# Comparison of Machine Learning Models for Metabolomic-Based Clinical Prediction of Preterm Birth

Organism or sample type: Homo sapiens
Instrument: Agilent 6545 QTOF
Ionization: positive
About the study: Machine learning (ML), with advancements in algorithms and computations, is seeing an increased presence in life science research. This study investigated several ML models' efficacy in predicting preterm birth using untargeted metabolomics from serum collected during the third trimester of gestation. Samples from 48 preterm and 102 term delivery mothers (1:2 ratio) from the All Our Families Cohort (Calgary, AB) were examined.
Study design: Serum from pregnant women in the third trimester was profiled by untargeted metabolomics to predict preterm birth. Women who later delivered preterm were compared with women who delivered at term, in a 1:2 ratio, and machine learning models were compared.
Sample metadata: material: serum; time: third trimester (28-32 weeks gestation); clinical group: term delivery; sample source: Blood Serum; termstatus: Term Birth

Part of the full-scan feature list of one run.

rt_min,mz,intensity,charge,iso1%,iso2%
0.10,115.930,2.4e2,-,-,-
0.15,188.919,3.0e2,-,-,-
0.15,201.983,3.6e2,-,-,-
0.17,97.932,2.6e2,-,-,-
0.17,156.986,2.4e2,-,-,-
0.23,114.967,3.6e2,-,-,-
0.25,91.007,3.8e2,-,-,-
0.25,99.986,2.7e2,-,-,-
0.26,71.929,3.3e2,-,-,-
0.26,173.031,2.5e2,-,-,-
0.31,98.962,3.5e2,-,-,-
0.32,110.020,2.6e2,-,-,-
0.33,107.966,4.0e2,-,-,-
0.35,223.988,2.9e2,-,-,-
0.36,184.002,2.5e2,-,-,-
0.37,105.953,3.2e2,-,-,-
0.39,201.983,3.2e2,-,-,-
0.39,182.961,3.1e2,-,-,-
0.43,143.959,2.9e2,-,-,-
0.43,91.007,4.0e2,-,-,-
0.45,183.987,3.2e2,-,-,-
0.49,199.987,3.2e2,-,-,-
0.50,117.935,2.9e2,-,-,-
0.52,201.983,3.0e2,-,-,-
0.53,114.967,3.5e2,-,-,-
0.53,188.919,2.5e2,-,-,-
0.55,73.945,3.9e2,-,-,-
0.55,182.961,3.0e2,-,-,-
0.58,88.952,2.6e2,-,-,-
0.59,107.966,4.0e2,-,-,-
0.59,136.931,3.5e2,-,-,-
0.59,183.987,3.6e2,-,-,-
0.64,136.931,3.5e2,-,-,-
0.64,201.983,2.9e2,-,-,-
0.65,182.961,3.2e2,-,-,-
0.67,129.958,4.0e2,-,-,-
0.70,73.945,3.1e2,-,-,-
0.70,114.967,3.0e2,-,-,-
0.70,157.083,8.0e2,-,-,-
0.70,199.976,4.4e2,-,-,-
0.70,110.020,3.6e2,-,-,-
0.72,97.932,2.8e2,-,-,-
0.72,100.112,2.3e2,-,-,-
0.73,98.962,3.9e2,-,-,-
0.74,88.952,2.9e2,-,-,-
0.75,91.014,8.2e2,-,-,-
0.75,66.018,4.1e2,-,-,-
0.75,126.997,4.6e2,-,-,-
0.75,123.092,3.7e2,-,-,-
0.75,143.959,2.6e2,-,-,-
0.76,101.001,5.0e2,-,-,-
0.77,309.165,1.1e3,-,-,-
0.77,133.097,7.3e2,-,-,-
0.78,130.086,1.1e3,-,-,-
0.78,116.070,5.3e2,-,-,-
0.79,288.921,1.1e3,-,-,-
0.79,220.934,9.1e2,-,-,-
0.79,156.077,7.2e2,-,-,-
0.79,169.095,5.9e2,-,-,-
0.79,304.894,5.3e2,-,-,-
0.79,356.908,4.5e2,-,-,-
0.79,243.941,5.1e2,-,-,-
0.79,212.040,4.0e2,-,-,-
0.80,327.051,6.1e2,-,-,-
0.80,156.042,4.0e2,-,-,-
0.80,424.895,3.3e2,-,-,-
0.81,608.872,6.0e2,-,-,-
0.81,235.057,5.5e2,-,-,-
0.81,170.093,5.1e2,-,-,-
0.81,287.070,6.3e2,-,-,-
0.81,355.056,5.0e2,-,-,-
0.81,540.888,4.4e2,-,-,-
0.82,676.858,5.7e2,-,-,-
0.83,222.108,3.3e2,-,-,-
0.83,804.842,1.1e3,-,-,-
0.83,744.845,6.6e2,-,-,-
0.83,642.861,3.9e2,-,-,-
0.83,244.924,3.7e2,-,-,-
0.84,600.880,8.5e2,-,-,-
0.84,872.829,8.0e2,-,-,-
0.84,718.835,7.9e2,-,-,-
0.84,940.817,7.0e2,-,-,-
0.84,914.811,4.3e2,-,-,-
0.84,669.369,3.7e2,-,-,-
0.84,771.349,2.9e2,-,-,-
0.84,310.912,1.0e3,-,-,-
0.84,514.873,9.6e2,-,-,-
0.84,710.848,5.9e2,-,-,-
0.84,812.830,5.3e2,-,-,-
0.84,846.823,4.9e2,-,-,-
0.84,778.835,4.4e2,-,-,-
0.84,880.818,4.3e2,-,-,-
0.84,948.805,3.1e2,-,-,-
0.85,454.202,8.4e2,-,-,-
0.85,582.861,7.9e2,-,-,-
0.85,363.929,6.9e2,-,-,-
0.85,172.095,4.5e2,-,-,-
0.85,854.809,4.4e2,-,-,-
0.85,990.782,3.1e2,-,-,-
0.85,650.848,8.4e2,-,-,-
0.85,786.823,6.3e2,-,-,-
0.86,106.951,4.8e2,-,-,-
0.87,269.994,6.7e2,-,-,-
0.87,364.052,5.7e2,-,-,-
0.87,688.015,4.9e2,-,-,-
0.87,302.073,4.2e2,-,-,-
0.87,327.014,4.0e2,-,-,-
0.88,164.029,1.1e3,-,-,-
0.88,198.975,4.8e2,-,-,-
0.89,219.026,1.1e3,-,-,-
0.89,137.071,1.0e3,-,-,-
0.89,82.944,6.7e2,-,-,-
0.89,453.966,6.1e2,-,-,-
0.89,96.922,5.1e2,-,-,-
0.90,254.823,9.6e2,-,-,-
0.90,196.865,9.3e2,-,-,-
0.90,318.969,9.1e2,-,-,-
0.90,198.862,7.2e2,-,-,-
0.90,378.925,5.5e2,-,-,-
0.90,376.928,4.6e2,-,-,-
0.90,138.906,4.4e2,-,-,-
0.90,316.775,3.0e2,-,-,-
0.90,193.154,6.9e2,-,-,-
0.91,129.102,1.1e3,-,-,-
0.91,258.817,6.1e2,-,-,-
0.91,220.154,2.8e2,-,-,-
0.91,156.041,6.3e2,-,-,-
0.91,129.066,4.2e2,-,-,-
0.91,316.111,3.8e2,-,-,-
0.91,106.087,3.2e2,-,-,-
0.92,398.005,6.3e2,-,-,-
0.92,182.079,4.8e2,-,-,-
0.92,152.023,3.6e2,-,-,-
0.92,154.059,1.1e3,-,-,-
0.93,160.036,9.1e2,-,-,-
0.94,237.051,9.5e2,-,-,-
0.94,182.058,8.7e2,-,-,-
0.94,104.082,5.9e2,-,-,-
0.94,231.043,4.5e2,-,-,-
0.94,169.058,1.1e3,-,-,-
0.94,219.170,1.0e3,-,-,-
0.94,205.067,6.0e2,-,-,-
0.94,365.104,5.2e2,-,-,-
0.94,263.009,4.1e2,-,-,-
0.95,184.073,3.0e2,-,-,-
0.95,275.171,7.6e2,-,-,-
0.95,287.196,7.2e2,-,-,-
0.95,247.176,6.6e2,-,-,-
0.95,110.059,5.2e2,-,-,-
0.95,90.091,4.0e2,-,-,-
0.95,238.045,3.0e2,-,-,-
0.96,176.128,7.5e2,-,-,-
0.96,228.171,3.9e2,-,-,-
0.96,216.975,3.1e2,-,-,-
0.96,100.112,1.1e3,-,-,-
0.96,126.055,6.2e2,-,-,-
0.96,231.145,5.6e2,-,-,-
0.97,229.119,6.2e2,-,-,-
0.97,134.027,9.0e2,-,-,-
0.97,90.055,7.6e2,-,-,-
0.97,291.068,7.6e2,-,-,-
0.97,142.047,7.5e2,-,-,-
0.97,217.155,4.8e2,-,-,-
0.97,306.151,4.4e2,-,-,-
0.97,272.135,2.8e2,-,-,-
0.98,234.170,9.1e2,-,-,-
0.98,143.117,8.9e2,-,-,-
0.98,159.063,7.1e2,-,-,-
0.98,332.167,7.0e2,-,-,-
0.98,98.097,4.0e2,-,-,-
0.98,365.300,3.7e2,-,-,-
0.98,119.016,3.5e2,-,-,-
0.98,227.010,3.1e2,-,-,-
0.99,208.069,9.0e2,-,-,-
0.99,215.140,6.2e2,-,-,-
0.99,217.120,6.1e2,-,-,-
0.99,240.084,5.9e2,-,-,-
0.99,293.243,5.7e2,-,-,-
0.99,154.085,5.2e2,-,-,-
0.99,134.118,1.2e3,-,-,-
0.99,156.138,9.3e2,-,-,-
0.99,190.107,7.1e2,-,-,-
0.99,282.119,6.2e2,-,-,-
0.99,176.102,5.8e2,-,-,-
0.99,218.175,5.2e2,-,-,-
0.99,178.086,5.1e2,-,-,-
0.99,102.055,4.9e2,-,-,-
0.99,245.074,3.7e2,-,-,-
0.99,185.100,3.6e2,-,-,-
0.99,108.044,2.6e2,-,-,-
0.99,278.122,2.3e2,-,-,-
1.00,190.143,1.0e3,-,-,-
1.00,231.084,7.5e2,-,-,-
1.00,128.071,5.8e2,-,-,-
1.00,126.066,3.9e2,-,-,-
1.00,208.095,3.2e2,-,-,-
1.00,348.005,3.1e2,-,-,-
1.00,70.065,9.5e2,-,-,-
1.00,217.068,5.6e2,-,-,-
1.00,187.110,4.6e2,-,-,-
